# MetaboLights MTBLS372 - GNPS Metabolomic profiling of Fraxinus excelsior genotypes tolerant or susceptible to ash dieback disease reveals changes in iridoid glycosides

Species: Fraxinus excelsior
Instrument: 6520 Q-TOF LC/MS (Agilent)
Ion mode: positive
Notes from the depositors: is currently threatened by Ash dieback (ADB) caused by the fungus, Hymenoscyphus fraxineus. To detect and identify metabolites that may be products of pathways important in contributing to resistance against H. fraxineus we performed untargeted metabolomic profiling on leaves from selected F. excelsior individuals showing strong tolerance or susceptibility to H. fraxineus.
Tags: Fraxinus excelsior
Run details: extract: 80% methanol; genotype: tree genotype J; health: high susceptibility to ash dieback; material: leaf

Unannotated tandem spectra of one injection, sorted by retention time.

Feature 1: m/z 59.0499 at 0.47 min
40.4963 (14.5) | 40.9973 (2.5) | 41.0386 (16.9) | 59.0495 (100.0)

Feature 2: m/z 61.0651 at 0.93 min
40.4938 (100.0) | 41.0360 (5.5) | 41.1176 (3.4) | 42.7051 (2.9) | 43.0542 (43.9) | 43.1446 (3.4) | 46.1554 (6.3)

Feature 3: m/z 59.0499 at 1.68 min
40.4934 (16.4) | 40.9938 (1.2) | 41.0392 (4.1) | 41.3123 (1.2) | 42.0318 (2.9) | 43.0201 (3.1) | 43.0532 (3.1) | 47.0055 (0.6) | 59.0496 (100.0)

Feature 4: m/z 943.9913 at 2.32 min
46.0522 (9.7) | 136.0537 (22.5) | 137.0652 (10.7) | 271.2480 (5.6) | 333.1398 (10.1) | 403.4505 (6.0) | 471.0379 (5.1) | 519.9724 (5.1) | 654.9941 (5.4) | 728.0985 (5.2) | 760.6627 (5.0) | 781.9464 (7.9) | 890.3987 (5.4) | 943.9987 (100.0)

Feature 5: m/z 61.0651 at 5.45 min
40.4949 (17.9) | 40.8056 (6.2) | 40.9938 (11.9) | 41.0420 (10.0) | 41.0658 (5.0) | 43.0233 (24.8) | 43.0555 (100.0) | 43.1585 (4.1) | 44.0512 (5.2)

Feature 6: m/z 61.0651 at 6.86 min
40.4948 (100.0) | 40.5512 (4.2) | 40.5848 (3.5) | 40.7466 (3.3) | 41.0364 (15.8) | 41.3486 (2.7) | 41.5951 (5.0) | 43.0174 (21.9) | 43.0537 (35.9) | 43.0951 (4.5) | 43.3752 (3.7) | 44.7989 (2.5) | 46.4145 (3.3)

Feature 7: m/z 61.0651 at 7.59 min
40.1624 (4.7) | 40.4941 (100.0) | 40.5232 (11.3) | 40.9860 (21.6) | 41.0415 (37.8) | 43.0556 (40.3) | 43.0903 (5.7) | 44.0147 (22.3) | 47.0148 (23.6) | 49.0027 (21.2)

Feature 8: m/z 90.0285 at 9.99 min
49.0017 (100.0) | 49.0649 (4.5) | 49.9874 (8.8) | 51.0001 (9.0) | 53.0223 (6.0) | 55.0520 (12.1) | 59.0511 (10.6) | 61.0609 (5.6) | 68.9918 (21.2) | 70.9935 (6.9) | 72.0873 (4.6) | 74.0470 (6.4) | 77.0386 (4.6) | 81.9388 (33.4)

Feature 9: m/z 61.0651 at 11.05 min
40.4962 (69.5) | 40.5387 (8.3) | 40.7054 (5.4) | 40.9934 (14.2) | 41.0356 (3.8) | 42.4898 (32.0) | 42.5249 (4.2) | 43.0551 (100.0) | 43.0969 (9.6) | 43.1292 (5.0) | 43.1886 (4.3) | 43.9637 (6.3) | 46.3555 (3.9) | 53.7856 (3.9)

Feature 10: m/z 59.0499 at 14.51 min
40.4953 (10.4) | 40.6420 (1.2) | 41.0396 (12.3) | 42.0372 (3.2) | 43.0167 (4.1) | 43.0528 (3.3) | 59.0498 (100.0)

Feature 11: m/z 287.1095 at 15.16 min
119.1615 (1.8) | 134.9347 (10.3) | 164.9901 (8.5) | 185.0362 (4.0) | 188.9126 (4.5) | 191.9404 (5.5) | 191.9862 (1.9) | 202.8833 (6.3) | 209.8722 (7.8) | 210.9150 (4.2) | 227.8730 (5.0) | 229.8888 (2.0) | 230.8944 (2.7) | 287.1092 (100.0)

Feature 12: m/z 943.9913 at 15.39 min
136.0656 (12.9) | 137.0641 (11.9) | 238.2863 (6.6) | 300.3420 (8.9) | 319.7023 (7.1) | 375.6741 (5.8) | 503.2943 (6.8) | 503.3716 (6.5) | 747.3288 (6.1) | 770.0098 (18.0) | 809.9166 (5.7) | 937.0062 (20.1) | 940.4820 (9.5) | 943.9882 (100.0)

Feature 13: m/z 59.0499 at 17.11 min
40.4937 (6.3) | 41.0381 (11.4) | 41.0696 (0.6) | 42.0311 (4.3) | 43.0149 (1.2) | 43.0543 (4.0) | 44.0286 (1.4) | 44.0441 (0.7) | 45.0193 (1.6) | 45.0382 (0.8) | 59.0494 (100.0)

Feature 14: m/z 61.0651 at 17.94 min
40.4958 (100.0) | 40.5454 (5.4) | 40.5702 (4.0) | 41.0400 (7.6) | 43.0539 (35.6) | 43.1987 (3.3) | 44.0134 (19.3) | 45.0296 (3.5) | 49.9894 (3.6) | 51.0074 (2.9)

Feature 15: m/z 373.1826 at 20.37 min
58.0376 (2.9) | 72.0784 (1.4) | 118.0281 (1.3) | 119.0480 (3.6) | 121.0995 (2.0) | 123.0419 (2.2) | 137.0582 (2.1) | 147.0415 (10.2) | 148.0500 (2.0) | 163.0446 (2.2) | 177.0748 (1.5) | 203.0464 (2.0) | 331.1590 (1.5) | 373.1809 (100.0)

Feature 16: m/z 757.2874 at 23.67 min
191.1030 (0.7) | 515.2084 (2.6) | 757.2856 (100.0)

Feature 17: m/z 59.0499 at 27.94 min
40.4963 (1.0) | 41.0397 (11.5) | 41.0615 (2.8) | 41.1329 (1.3) | 41.1582 (1.5) | 42.0390 (9.4) | 42.0930 (1.3) | 43.0231 (1.9) | 43.0526 (16.6) | 43.1260 (1.1) | 59.0500 (100.0)
